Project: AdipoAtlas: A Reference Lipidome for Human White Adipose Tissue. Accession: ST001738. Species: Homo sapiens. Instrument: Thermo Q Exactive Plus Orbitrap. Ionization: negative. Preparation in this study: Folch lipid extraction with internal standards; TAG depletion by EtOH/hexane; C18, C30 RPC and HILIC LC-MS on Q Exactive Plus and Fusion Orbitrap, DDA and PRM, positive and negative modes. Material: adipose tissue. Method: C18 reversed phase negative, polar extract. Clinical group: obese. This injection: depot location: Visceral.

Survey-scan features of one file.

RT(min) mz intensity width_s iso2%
22.36 822.628 7.6e4 10 -
22.36 166.924 5.5e4 155 -
22.36 492.899 5.1e4 84 -
22.37 699.626 3.5e5 11 -
22.37 701.622 1.1e5 10 -
22.37 711.661 5.8e4 10 -
22.37 662.644 4.0e4 9 -
22.39 698.622 6.9e5 11 -
22.39 530.867 5.4e4 102 -
22.40 700.618 2.1e5 11 -
22.40 776.638 7.2e4 11 -
22.40 823.631 4.4e4 11 -
22.43 725.641 2.7e5 11 -
22.43 526.866 7.6e4 118 -
22.43 734.647 6.7e4 11 -
22.45 116.928 8.3e4 196 -
22.47 786.843 8.9e4 104 -
22.48 650.868 2.3e5 112 -
22.48 354.909 4.3e4 108 -
22.49 605.888 5.2e4 86 -
22.50 379.922 6.5e4 126 -
22.50 680.656 5.7e4 10 -
22.50 216.937 5.4e4 23 -
22.51 390.892 1.1e5 157 -
22.55 368.889 1.4e5 121 -
22.55 634.890 9.0e4 105 -
22.56 352.912 9.0e4 115 -
22.56 594.854 5.7e4 101 -
22.56 160.935 4.6e4 82 -
22.56 230.900 4.4e4 129 -
22.57 504.864 1.3e5 110 -
22.57 265.951 8.4e4 119 -
22.57 515.897 5.5e4 94 -
22.57 447.909 4.8e4 109 -
22.57 156.981 4.5e4 68 -
22.57 574.848 4.0e4 79 -
22.58 572.852 1.1e5 112 -
22.59 158.978 1.2e6 12 -
22.59 506.861 4.4e4 87 -
22.60 598.855 5.8e4 77 -
22.61 446.906 5.0e5 154 -
22.65 604.872 1.3e5 106 -
22.65 436.877 1.1e5 117 -
22.65 364.877 8.0e4 101 -
22.65 432.865 7.3e4 95 -
22.65 594.843 5.2e4 87 -
22.66 582.881 3.7e5 120 -
22.66 160.976 1.9e5 76 -
22.66 718.855 1.4e5 110 -
22.66 566.903 1.3e5 117 -
22.66 1012.803 9.6e4 10 -
22.66 159.975 8.4e4 95 -
22.66 672.859 8.2e4 94 -
22.66 640.839 7.7e4 109 -
22.66 1002.774 4.2e4 6 -
22.67 498.916 1.4e5 149 -
22.67 458.879 9.4e4 118 -
22.67 854.830 5.2e4 84 -
22.67 312.875 4.2e4 73 -
22.70 263.877 1.2e5 183 -
22.76 722.667 4.1e4 6 -
22.76 158.978 1.2e6 11 -
22.76 1447.964 5.5e4 7 -
22.80 134.865 1.2e6 6 -
22.87 401.925 9.7e4 110 -
22.88 134.865 1.2e6 13 -
22.88 146.966 9.4e4 90 -
22.88 740.846 5.7e4 92 -
22.88 702.878 4.9e4 13 -
22.88 323.909 4.4e4 89 -
22.89 181.976 4.1e4 12 -
22.90 216.937 5.5e4 15 -
22.92 116.921 6.7e4 107 -
22.93 510.881 3.9e5 112 -
22.93 100.933 3.5e5 120 -
22.93 568.840 7.4e4 94 -
22.93 636.828 5.4e4 68 -
22.93 366.875 5.2e4 50 -
22.93 438.874 5.0e4 86 -
22.94 158.975 7.0e5 9 -
22.95 537.900 7.3e4 95 -
22.96 115.921 4.7e5 123 -
22.96 137.035 8.3e4 395 -
22.96 216.937 6.6e4 4 -
22.96 522.914 4.8e4 88 -
22.96 434.862 4.8e4 98 -
22.97 500.853 8.5e4 94 -
22.97 101.934 4.7e4 108 -
22.97 704.815 4.1e4 46 -
22.98 296.890 1.2e5 141 -
22.98 228.903 7.7e4 141 -
22.98 1026.819 5.4e4 10 30
23.01 307.922 4.2e4 94 -
23.02 165.979 2.3e5 357 -
23.02 333.938 1.3e5 143 -
23.05 420.900 4.4e4 96 -
23.06 158.978 1.2e6 9 -
23.06 512.878 1.3e5 94 -
23.06 112.983 5.1e4 3 -
23.07 134.865 1.1e6 5 -
23.08 724.872 2.3e5 93 -
23.10 850.818 5.0e4 78 -
23.13 205.014 6.1e4 46 -
23.16 112.983 4.8e4 4 -
23.20 648.853 7.0e4 81 -
23.21 526.855 5.3e4 102 -
23.21 849.774 4.4e4 6 -
23.21 134.865 1.0e6 12 -
23.23 708.826 5.1e4 90 -
23.23 443.897 4.2e4 62 -
23.24 792.860 1.3e5 85 -
23.24 848.771 6.4e4 6 -
23.24 716.840 4.3e4 50 -
23.24 822.756 4.2e4 5 -
23.28 137.024 9.8e4 348 -
23.30 205.014 6.1e4 12 -
23.33 216.937 5.2e4 23 -
23.37 376.903 1.5e5 137 -
23.37 458.868 4.7e4 98 -
23.38 536.884 1.6e5 117 -
23.38 181.976 4.1e4 5 -
23.38 1309.917 4.1e4 24 -
23.39 134.865 1.0e6 10 -
23.39 656.885 4.2e5 103 -
23.39 469.913 8.3e4 110 -
23.39 928.835 4.3e4 45 -
23.41 588.898 8.4e5 109 -
23.41 860.847 7.4e4 82 -
23.41 657.889 5.7e4 68 -
23.41 454.927 5.5e4 126 -
23.42 374.906 4.5e5 143 -
23.42 578.869 3.1e5 103 -
23.42 646.856 2.0e5 95 -
23.42 1310.920 4.2e4 9 -
23.44 714.844 1.3e5 92 -
23.45 580.865 1.0e5 94 -
23.46 298.887 8.0e4 141 -
23.46 444.891 1.5e5 136 -
23.46 570.837 5.0e4 56 -
23.46 590.902 4.2e4 76 -
23.47 134.865 9.5e5 48 -
23.48 442.894 4.5e5 142 -
23.48 782.831 8.7e4 80 -
23.49 502.850 6.0e4 88 -
23.49 181.976 4.4e4 6 -
23.58 1323.932 5.7e4 23 -
23.62 205.014 7.2e4 16 -
23.62 181.976 4.2e4 12 -
23.65 160.976 2.0e5 11 -
23.70 205.014 6.7e4 5 -
23.72 160.976 1.7e5 3 -
23.73 128.035 7.4e4 320 -
23.76 205.014 5.9e4 3 -
23.78 158.978 1.2e6 2 -
23.88 1337.948 5.1e4 24 -
23.89 605.888 4.8e4 13 -
23.91 782.831 7.4e4 16 -
23.91 724.872 2.5e5 18 -
23.91 263.877 6.4e4 17 -
23.91 594.843 4.9e4 19 -
23.91 636.828 4.4e4 18 -
23.91 112.999 4.3e4 14 -
23.91 1338.951 4.1e4 16 -
23.92 648.853 5.9e4 18 -
23.97 860.847 6.5e4 17 -
23.97 158.978 1.2e6 11 -
23.97 928.834 5.2e4 16 -
23.97 502.849 5.1e4 18 -
23.97 428.961 4.5e4 21 -
23.98 850.818 4.2e4 18 -
23.99 714.844 1.1e5 17 -
23.99 672.859 7.7e4 18 -
23.99 634.890 7.4e4 19 -
23.99 657.888 5.5e4 19 -
23.99 740.846 5.4e4 16 -
23.99 702.878 5.0e4 17 -
23.99 640.839 4.6e4 20 -
24.00 792.860 1.2e5 18 -
24.05 160.976 2.0e5 20 -
24.07 181.976 4.2e4 4 -
24.08 138.019 7.7e4 524 -
24.10 205.014 7.4e4 7 -
24.11 187.942 8.9e4 479 -
24.11 112.983 6.6e4 5 -
24.13 256.955 7.4e4 321 -
24.14 160.976 2.2e5 6 -
24.14 451.292 1.1e5 191 -
24.16 204.124 1.4e5 21 -
24.16 204.017 6.9e4 20 -
24.16 104.021 6.7e4 22 -
24.17 226.966 7.3e5 224 -
24.17 138.987 6.8e4 13 -
24.18 205.014 9.3e4 13 -
24.19 231.931 2.0e5 518 -
24.20 105.017 1.3e5 22 -
24.23 160.976 2.1e5 7 -
24.23 133.012 5.9e4 20 -
24.26 181.976 4.1e4 6 -
24.28 112.983 5.2e4 3 -
24.30 160.976 2.0e5 3 -
24.30 181.976 4.1e4 3 -
24.35 454.927 5.1e4 27 -
24.36 160.976 2.0e5 3 -
24.36 265.950 6.7e4 26 -
24.36 117.056 4.0e4 107 -
24.37 366.874 4.6e4 23 -
24.39 401.925 9.4e4 22 -
24.39 761.597 7.0e4 35 -
24.39 556.874 4.7e4 19 -
24.40 160.976 2.0e5 4 -
24.41 718.855 1.1e5 19 -
24.42 498.916 1.4e5 24 -
24.43 702.878 5.4e4 19 -
24.43 716.840 4.4e4 18 -
24.44 112.983 5.8e4 6 -
24.44 740.846 5.4e4 19 -
24.45 442.894 4.2e5 24 -
24.45 724.872 2.7e5 18 -
24.45 566.903 1.4e5 21 -
24.45 568.840 7.3e4 18 -
24.46 510.881 3.8e5 21 -
24.46 792.860 1.4e5 18 -
24.46 263.877 7.2e4 17 -
24.46 594.843 5.0e4 17 -
24.46 594.854 4.9e4 20 -
24.46 708.826 4.2e4 18 -
24.47 536.884 1.6e5 23 -
24.47 580.865 9.8e4 20 -
24.47 657.888 6.0e4 21 -
24.48 672.859 8.1e4 20 -
24.48 265.875 4.3e4 16 -
24.48 420.900 4.2e4 21 -
24.48 160.976 1.9e5 6 -
24.48 159.975 5.9e4 22 -
24.48 515.897 4.1e4 23 -
24.49 656.885 4.3e5 20 -
24.49 604.872 1.2e5 21 -
24.49 850.818 5.2e4 17 -
24.50 158.975 4.4e5 19 -
24.50 650.868 1.7e5 20 -
24.50 512.878 1.2e5 21 -
24.50 860.847 8.2e4 18 -
24.50 500.852 7.9e4 21 -
24.50 432.865 7.5e4 20 -
24.50 216.937 6.3e4 24 -
24.50 648.853 6.0e4 19 -
24.50 434.862 4.5e4 22 -
24.50 928.835 4.5e4 11 -
24.50 157.872 4.1e4 11 -
24.51 588.898 9.0e5 21 -
24.51 578.869 3.1e5 20 -
24.51 582.881 2.9e5 22 -
24.51 646.856 2.0e5 19 -
24.51 714.844 1.3e5 17 -
24.51 782.831 8.0e4 17 -
24.51 458.879 7.2e4 24 -
24.51 537.900 7.0e4 19 -
24.51 298.887 6.5e4 24 -
24.51 134.047 5.6e4 347 -
24.51 502.849 4.9e4 20 -
24.51 570.837 4.9e4 17 -
24.51 354.909 4.4e4 23 -
24.51 854.830 4.0e4 16 -
24.52 333.938 1.2e5 25 -
24.52 469.913 8.1e4 21 -
24.52 428.961 4.3e4 22 -
24.53 444.891 1.4e5 23 -
24.53 504.864 8.3e4 23 -
24.53 364.877 6.0e4 23 -
24.53 640.839 5.5e4 20 -
24.53 636.827 4.6e4 18 -
24.54 458.868 4.5e4 23 -
24.54 181.976 4.3e4 6 -
24.55 589.901 1.0e5 21 -
24.55 786.843 6.0e4 19 -
24.55 526.855 5.3e4 22 -
24.55 605.888 5.2e4 20 -
24.55 160.976 2.0e5 3 -
24.55 634.890 9.8e4 19 -
24.55 488.887 4.0e4 18 -
24.56 572.851 7.0e4 21 -
24.58 522.914 5.1e4 22 -
24.59 158.976 3.9e5 6 -
24.59 526.866 6.4e4 23 -
24.61 205.014 5.0e4 16 -
24.61 181.976 4.2e4 4 -
24.63 160.976 2.1e5 4 -
24.65 112.983 5.3e4 13 -
24.66 160.976 2.3e5 4 -
24.72 160.976 2.2e5 4 -
24.73 205.014 9.7e4 13 -
24.74 181.976 4.5e4 8 -
24.78 112.983 4.6e4 4 -
24.86 205.014 6.3e4 3 -
24.93 160.976 2.1e5 3 -
24.99 181.976 4.6e4 16 -
25.01 454.927 6.6e4 161 -
25.02 134.865 1.0e6 15 -
25.02 160.976 2.1e5 5 -
25.02 792.860 1.7e5 157 -
25.06 134.865 1.0e6 10 -
25.09 112.999 4.3e4 18 -
25.09 113.024 4.2e4 20 -
25.10 114.990 9.2e4 344 -
25.13 366.875 5.6e4 156 -
25.14 112.987 6.3e4 9 -
25.16 134.865 1.0e6 6 -
25.16 160.976 2.1e5 9 -
25.18 112.983 5.9e4 3 -
25.19 134.865 1.1e6 4 -
25.20 580.865 1.3e5 156 -
25.20 638.824 4.6e4 93 -
25.23 186.982 6.9e4 267 -
25.23 428.961 5.3e4 159 -
25.23 265.875 4.8e4 36 -
25.24 134.865 1.1e6 5 -
25.25 160.976 2.1e5 2 -
25.30 134.865 1.1e6 7 -
25.31 716.840 5.3e4 109 -
25.31 725.876 4.2e4 126 -
25.33 160.976 2.3e5 4 -
25.35 112.983 5.5e4 5 -
25.38 139.007 3.0e5 171 -
25.39 134.865 1.1e6 9 -
25.39 782.831 9.9e4 155 -
25.39 181.976 4.1e4 5 -
25.41 160.976 2.2e5 3 -
25.43 724.872 2.9e5 157 -
25.55 160.976 2.2e5 7 -
25.57 181.976 4.5e4 7 -
25.61 714.844 1.7e5 156 -
25.61 850.818 6.9e4 135 -
25.63 134.865 1.1e6 14 -
25.63 860.847 9.0e4 132 -
25.65 205.014 4.7e4 41 -
25.70 648.853 7.4e4 154 -
25.70 134.865 1.1e6 13 -
25.77 134.865 1.1e6 8 -
25.77 646.856 2.5e5 157 -
25.77 385.939 1.6e5 162 -
25.77 605.888 7.3e4 155 -
25.78 238.932 6.2e5 166 -
25.78 594.843 6.7e4 155 -
25.79 296.890 1.3e5 159 -
25.80 374.906 5.1e5 161 -
25.82 564.936 4.3e4 60 -
25.83 134.865 1.2e6 7 -
25.83 458.868 6.6e4 160 -
25.84 318.952 7.7e4 326 -
25.88 556.874 5.9e4 157 -
25.89 453.926 1.8e5 161 -
25.89 181.976 4.1e4 8 -
25.89 459.884 4.0e4 111 -
25.93 134.865 1.2e6 8 -
25.93 102.957 5.9e5 356 -
25.95 160.976 2.2e5 23 -
25.95 181.976 5.3e4 5 -
25.95 230.900 5.2e4 158 -
26.00 579.872 4.8e4 62 -
26.01 160.976 2.0e5 4 -
26.02 134.865 1.2e6 5 -
26.02 263.877 1.1e5 123 -
26.02 181.976 4.0e4 4 -
26.03 157.872 4.8e4 23 -
26.06 134.865 1.2e6 6 -
26.07 568.840 9.1e4 154 -
26.09 160.976 2.2e5 3 -
26.09 157.012 1.8e5 381 -
26.11 112.983 5.6e4 18 -
26.12 306.919 7.6e5 162 -
26.12 512.878 1.6e5 157 -
26.12 119.947 8.5e4 158 -
26.12 526.855 7.2e4 158 -
26.13 488.887 5.4e4 156 -
26.14 228.903 7.5e4 160 -
26.14 636.828 7.4e4 153 -
26.14 307.922 4.5e4 156 -
26.16 134.865 1.2e6 8 -
26.18 157.872 5.5e4 33 -
26.18 181.976 4.9e4 13 -
26.21 129.976 4.0e5 163 -
26.21 240.929 2.1e5 166 -
26.21 521.913 1.5e5 159 -
26.21 570.837 5.8e4 152 -
26.21 496.949 4.6e4 92 -
26.22 442.894 5.2e5 159 -
26.22 578.869 3.8e5 157 -
26.22 364.877 9.3e4 157 -
26.23 469.913 1.1e5 158 -
26.25 205.014 4.6e4 41 -
26.27 134.865 1.2e6 8 -
26.28 181.976 4.3e4 6 -
26.30 434.862 5.7e4 158 -
26.32 160.976 2.2e5 14 -
26.34 134.865 1.2e6 4 -
26.36 298.887 8.7e4 157 -
26.41 159.976 6.3e4 159 -
26.41 511.885 4.7e4 156 -
26.42 333.938 1.6e5 159 -
26.43 160.976 2.2e5 3 -
